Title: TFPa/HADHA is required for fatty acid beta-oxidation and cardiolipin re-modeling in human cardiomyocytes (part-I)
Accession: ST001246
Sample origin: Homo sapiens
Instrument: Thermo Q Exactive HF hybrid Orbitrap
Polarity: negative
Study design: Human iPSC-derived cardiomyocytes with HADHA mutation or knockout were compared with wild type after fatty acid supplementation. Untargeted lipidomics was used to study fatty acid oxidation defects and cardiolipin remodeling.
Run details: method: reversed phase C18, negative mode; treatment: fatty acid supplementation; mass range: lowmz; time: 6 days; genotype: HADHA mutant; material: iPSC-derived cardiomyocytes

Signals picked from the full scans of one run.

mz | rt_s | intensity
813.5491 | 317 | 2.0e5
1080.8045 | 317 | 1.8e5
367.2439 | 317 | 3.1e5
763.5505 | 317 | 2.8e5
748.9133 | 317 | 2.5e5
272.0961 | 317 | 1.6e5
212.0966 | 318 | 1.4e5
748.5933 | 318 | 4.4e5
339.1998 | 318 | 1.9e5
933.5812 | 318 | 1.5e5
826.5608 | 318 | 1.3e5
749.1667 | 318 | 1.3e5
850.4598 | 318 | 1.2e5
311.1688 | 319 | 2.0e5
718.5380 | 320 | 3.5e5
325.1843 | 320 | 3.3e5
198.1442 | 320 | 2.4e5
687.5460 | 320 | 2.4e5
144.0556 | 320 | 2.0e5
874.5799 | 320 | 1.9e5
210.1444 | 320 | 1.8e5
826.5987 | 320 | 1.6e5
198.1498 | 320 | 1.4e5
894.6247 | 320 | 2.5e5
533.4214 | 320 | 2.2e5
212.9266 | 320 | 1.8e5
855.5968 | 321 | 2.1e5
567.5112 | 321 | 4.8e5
815.6301 | 321 | 1.7e5
215.8970 | 321 | 1.5e5
557.4825 | 321 | 1.4e5
208.3521 | 322 | 1.7e5
795.5526 | 322 | 1.3e5
212.0154 | 322 | 6.9e5
198.0587 | 322 | 1.6e5
714.5092 | 323 | 6.0e5
760.5307 | 323 | 3.3e5
230.0488 | 323 | 3.3e5
331.2673 | 323 | 1.4e5
141.0001 | 323 | 5.3e5
204.6481 | 324 | 9.0e5
710.5133 | 324 | 7.0e5
204.8990 | 324 | 4.4e5
819.5059 | 324 | 2.7e5
794.5504 | 324 | 2.5e5
818.1722 | 324 | 2.3e5
728.5238 | 324 | 1.7e5
744.5528 | 324 | 6.6e5
204.6543 | 324 | 4.6e5
819.6871 | 324 | 2.6e5
204.9051 | 324 | 2.3e5
304.2485 | 324 | 2.3e5
201.1446 | 324 | 1.4e5
181.1327 | 324 | 1.3e5
212.9261 | 325 | 2.3e5
211.2279 | 325 | 2.0e5
672.4980 | 325 | 1.7e5
818.9989 | 325 | 1.3e5
900.5962 | 325 | 2.3e5
304.2417 | 325 | 1.6e5
763.5486 | 326 | 1.7e5
165.0400 | 326 | 1.6e5
212.0195 | 327 | 8.3e5
253.0752 | 327 | 1.2e5
854.5927 | 327 | 8.3e5
769.5504 | 327 | 4.3e5
114.9351 | 327 | 2.2e5
191.6351 | 328 | 1.7e5
215.8992 | 328 | 1.5e5
212.0557 | 328 | 2.3e5
211.1521 | 329 | 2.0e5
880.6083 | 329 | 1.3e5
894.6245 | 329 | 6.4e5
621.5210 | 329 | 3.7e5
696.4884 | 329 | 3.0e5
149.1315 | 329 | 2.6e5
118.0035 | 329 | 2.0e5
628.5166 | 329 | 1.8e5
791.6292 | 329 | 1.8e5
926.6124 | 329 | 1.8e5
149.1352 | 329 | 1.7e5
212.1289 | 330 | 7.4e5
212.0514 | 330 | 1.4e5
212.0651 | 330 | 8.7e5
215.0093 | 330 | 1.2e5
826.5985 | 331 | 3.7e5
901.6193 | 331 | 3.0e5
282.2520 | 331 | 2.3e5
803.1071 | 331 | 2.3e5
804.1079 | 331 | 2.2e5
805.1060 | 331 | 2.1e5
134.0348 | 331 | 2.0e5
179.1312 | 331 | 1.9e5
116.0242 | 331 | 1.9e5
786.6115 | 331 | 1.8e5
824.5834 | 331 | 1.4e5
212.0204 | 332 | 8.2e5
142.0192 | 332 | 2.9e5
580.5323 | 332 | 1.4e5
212.0966 | 332 | 1.4e5
123.0552 | 332 | 1.3e5
1025.2549 | 332 | 5.6e5
225.0251 | 332 | 2.2e5
212.9260 | 332 | 2.2e5
211.2283 | 332 | 2.1e5
298.0466 | 332 | 1.3e5
241.0562 | 333 | 7.3e5
316.1041 | 333 | 4.4e5
315.0750 | 333 | 8.8e5
240.0583 | 333 | 8.2e5
166.0395 | 333 | 7.8e5
225.0617 | 333 | 3.2e5
149.0085 | 334 | 7.6e5
297.0471 | 334 | 7.4e5
224.0272 | 334 | 2.7e5
131.0352 | 334 | 1.4e5
842.5917 | 334 | 7.8e5
191.6349 | 334 | 6.2e5
866.4659 | 334 | 4.4e5
762.5434 | 334 | 4.3e5
191.6405 | 334 | 3.3e5
598.4965 | 334 | 3.0e5
394.2631 | 334 | 3.0e5
624.5484 | 334 | 2.9e5
599.5006 | 334 | 2.9e5
191.8858 | 334 | 2.9e5
139.0059 | 334 | 2.8e5
191.8912 | 334 | 1.7e5
199.1699 | 334 | 1.2e5
212.0900 | 335 | 4.1e5
562.5210 | 335 | 2.3e5
626.5201 | 335 | 2.0e5
766.1469 | 335 | 1.5e5
766.9129 | 335 | 1.2e5
212.0177 | 335 | 8.4e5
212.1338 | 336 | 6.5e5
625.5171 | 336 | 6.3e5
848.5433 | 336 | 4.6e5
298.1300 | 336 | 3.6e5
269.0883 | 336 | 3.6e5
325.1842 | 336 | 3.3e5
852.6140 | 336 | 3.1e5
577.4149 | 336 | 2.9e5
185.6350 | 336 | 2.9e5
766.4748 | 336 | 2.6e5
393.2953 | 336 | 2.3e5
294.1796 | 336 | 2.3e5
867.4681 | 336 | 2.1e5
473.2824 | 336 | 2.0e5
834.5283 | 336 | 1.8e5
578.4168 | 336 | 1.8e5
311.1688 | 336 | 1.8e5
403.3065 | 336 | 1.8e5
533.4064 | 336 | 1.7e5
185.6401 | 336 | 1.6e5
766.9444 | 336 | 1.5e5
297.2436 | 336 | 1.5e5
722.5080 | 336 | 1.5e5
155.0704 | 336 | 1.5e5
339.2328 | 336 | 1.4e5
185.8862 | 336 | 1.2e5
234.9755 | 337 | 2.4e5
842.4664 | 337 | 1.9e5
171.0665 | 337 | 1.4e5
136.8906 | 337 | 2.0e5
393.2845 | 337 | 1.9e5
303.2329 | 337 | 1.6e5
134.8935 | 338 | 6.8e5
279.2329 | 338 | 2.1e5
118.0035 | 338 | 2.0e5
369.2411 | 338 | 1.4e5
419.3200 | 338 | 6.0e5
367.2440 | 338 | 4.3e5
130.0399 | 338 | 3.8e5
856.6075 | 338 | 3.8e5
762.5691 | 338 | 3.7e5
824.5439 | 338 | 3.0e5
619.4624 | 338 | 2.6e5
780.5567 | 338 | 2.5e5
810.5286 | 338 | 2.5e5
338.1976 | 338 | 1.8e5
171.1018 | 338 | 1.7e5
434.3385 | 338 | 1.7e5
605.4466 | 338 | 1.6e5
465.3266 | 338 | 1.5e5
116.9333 | 338 | 1.3e5
143.1067 | 338 | 1.3e5
331.2672 | 338 | 1.3e5
563.3993 | 338 | 1.2e5
743.1403 | 339 | 5.2e5
745.1391 | 339 | 3.1e5
806.5932 | 339 | 2.4e5
288.0308 | 339 | 2.0e5
122.0347 | 339 | 1.8e5
212.9274 | 339 | 1.8e5
159.0665 | 339 | 1.8e5
211.2271 | 339 | 1.8e5
345.1378 | 339 | 1.6e5
698.5147 | 339 | 1.5e5
178.0613 | 339 | 1.5e5
